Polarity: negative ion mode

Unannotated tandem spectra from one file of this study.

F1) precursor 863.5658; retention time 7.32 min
big peaks (over 33%): 863.5659

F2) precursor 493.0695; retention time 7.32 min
big peaks (over 33%): 493.0695

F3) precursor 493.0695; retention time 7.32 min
mid-size peaks (8 to 33%): 202.0788
big peaks (over 33%): 225.0076 / 447.0639

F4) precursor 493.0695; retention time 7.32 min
mid-size peaks (8 to 33%): 202.0788
big peaks (over 33%): 225.0078 / 447.0645

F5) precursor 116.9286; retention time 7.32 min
mid-size peaks (8 to 33%): 73.0295
big peaks (over 33%): 116.9287

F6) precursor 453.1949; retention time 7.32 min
small peaks (up to 8%): 72.9932 / 99.9258 / 100.9338 / 116.9292 / 202.0788 / 435.1842
mid-size peaks (8 to 33%): 172.9548
big peaks (over 33%): 115.9209 / 453.1953

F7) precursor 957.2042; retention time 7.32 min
big peaks (over 33%): 202.0788 / 771.1562

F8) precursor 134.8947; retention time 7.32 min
small peaks (up to 8%): 132.9002
big peaks (over 33%): 134.8947

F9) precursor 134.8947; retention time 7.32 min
small peaks (up to 8%): 99.9258
big peaks (over 33%): 134.8950

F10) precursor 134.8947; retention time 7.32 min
small peaks (up to 8%): 99.9258
big peaks (over 33%): 134.8948

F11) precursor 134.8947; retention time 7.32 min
small peaks (up to 8%): 99.9257
big peaks (over 33%): 134.8947

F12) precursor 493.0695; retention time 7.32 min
mid-size peaks (8 to 33%): 202.0788 / 447.0643
big peaks (over 33%): 225.0078

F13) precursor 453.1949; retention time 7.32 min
small peaks (up to 8%): 451.1998
big peaks (over 33%): 453.1949

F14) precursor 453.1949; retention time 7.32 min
small peaks (up to 8%): 99.9258 / 116.9290 / 202.0788 / 405.1747 / 435.1843
mid-size peaks (8 to 33%): 172.9548
big peaks (over 33%): 100.9337 / 115.9209 / 453.1952

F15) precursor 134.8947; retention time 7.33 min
small peaks (up to 8%): 135.0425
mid-size peaks (8 to 33%): 134.8661
big peaks (over 33%): 134.8949

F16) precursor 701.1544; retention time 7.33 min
big peaks (over 33%): 701.1545

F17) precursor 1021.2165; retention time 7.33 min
big peaks (over 33%): 1021.2164

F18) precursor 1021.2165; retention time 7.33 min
small peaks (up to 8%): 202.0788 / 675.1154 / 695.1256 / 715.1288 / 735.1376 / 755.1412 / 775.1495 / 795.1542 / 815.1616 / 835.1666 / 855.1733 / 1001.2116
big peaks (over 33%): 1021.2172

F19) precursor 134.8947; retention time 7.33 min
small peaks (up to 8%): 66.0098 / 99.9259
big peaks (over 33%): 134.8949

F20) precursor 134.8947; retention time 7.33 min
small peaks (up to 8%): 99.9259
big peaks (over 33%): 134.8949

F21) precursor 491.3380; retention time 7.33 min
big peaks (over 33%): 491.3379

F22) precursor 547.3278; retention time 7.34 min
big peaks (over 33%): 547.3279

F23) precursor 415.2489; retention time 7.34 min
big peaks (over 33%): 111.0452 / 415.2505

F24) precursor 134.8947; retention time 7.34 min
small peaks (up to 8%): 135.0425
mid-size peaks (8 to 33%): 134.8670
big peaks (over 33%): 134.8949

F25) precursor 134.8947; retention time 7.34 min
small peaks (up to 8%): 134.8660 / 135.0429
big peaks (over 33%): 134.8949

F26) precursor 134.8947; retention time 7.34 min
small peaks (up to 8%): 135.0425
mid-size peaks (8 to 33%): 134.8665
big peaks (over 33%): 134.8948

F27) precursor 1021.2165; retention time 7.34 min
small peaks (up to 8%): 815.1606
mid-size peaks (8 to 33%): 835.1665
big peaks (over 33%): 1021.2167

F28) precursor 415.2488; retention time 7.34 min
big peaks (over 33%): 415.2488

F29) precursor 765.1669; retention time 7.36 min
mid-size peaks (8 to 33%): 202.0788
big peaks (over 33%): 765.1666

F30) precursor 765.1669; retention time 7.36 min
big peaks (over 33%): 765.1669

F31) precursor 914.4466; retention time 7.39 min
mid-size peaks (8 to 33%): 433.2361 / 845.3758
big peaks (over 33%): 152.9961 / 914.4472

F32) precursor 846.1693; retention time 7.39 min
mid-size peaks (8 to 33%): 830.1830
big peaks (over 33%): 829.1794 / 846.1693

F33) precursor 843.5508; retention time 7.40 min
big peaks (over 33%): 843.5508

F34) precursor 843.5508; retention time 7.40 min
small peaks (up to 8%): 202.0788 / 279.2331 / 766.5410
big peaks (over 33%): 843.5510

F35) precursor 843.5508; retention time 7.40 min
small peaks (up to 8%): 202.0788 / 279.2328 / 766.5377
big peaks (over 33%): 843.5502

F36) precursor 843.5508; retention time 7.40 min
small peaks (up to 8%): 202.0788 / 279.2324 / 766.5375
big peaks (over 33%): 843.5495

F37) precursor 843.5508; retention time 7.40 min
small peaks (up to 8%): 202.0788 / 279.2329 / 766.5396
big peaks (over 33%): 843.5502

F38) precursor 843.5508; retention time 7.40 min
small peaks (up to 8%): 202.0788 / 279.2328 / 766.5389
big peaks (over 33%): 843.5502

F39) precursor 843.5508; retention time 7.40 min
small peaks (up to 8%): 93.7290 / 279.2326 / 766.5389
big peaks (over 33%): 843.5495

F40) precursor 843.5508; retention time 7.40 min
small peaks (up to 8%): 202.0788 / 279.2330 / 766.5399
big peaks (over 33%): 843.5507

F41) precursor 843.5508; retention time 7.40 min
big peaks (over 33%): 843.5500

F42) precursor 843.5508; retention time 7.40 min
small peaks (up to 8%): 202.0788 / 279.2332 / 766.5393
big peaks (over 33%): 843.5511

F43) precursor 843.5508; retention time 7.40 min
big peaks (over 33%): 843.5511

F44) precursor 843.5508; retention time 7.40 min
small peaks (up to 8%): 202.0788
big peaks (over 33%): 843.5502

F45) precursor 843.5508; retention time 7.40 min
big peaks (over 33%): 843.5509

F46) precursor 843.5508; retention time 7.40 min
mid-size peaks (8 to 33%): 202.0788
big peaks (over 33%): 843.5516

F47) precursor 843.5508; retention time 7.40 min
big peaks (over 33%): 843.5507

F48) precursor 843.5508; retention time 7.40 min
big peaks (over 33%): 843.5513

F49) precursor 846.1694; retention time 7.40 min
big peaks (over 33%): 845.3686 / 846.1690 / 846.3811

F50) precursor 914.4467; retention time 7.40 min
big peaks (over 33%): 914.4467

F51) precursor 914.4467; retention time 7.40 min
mid-size peaks (8 to 33%): 433.2365 / 845.3765
big peaks (over 33%): 152.9962 / 914.4479
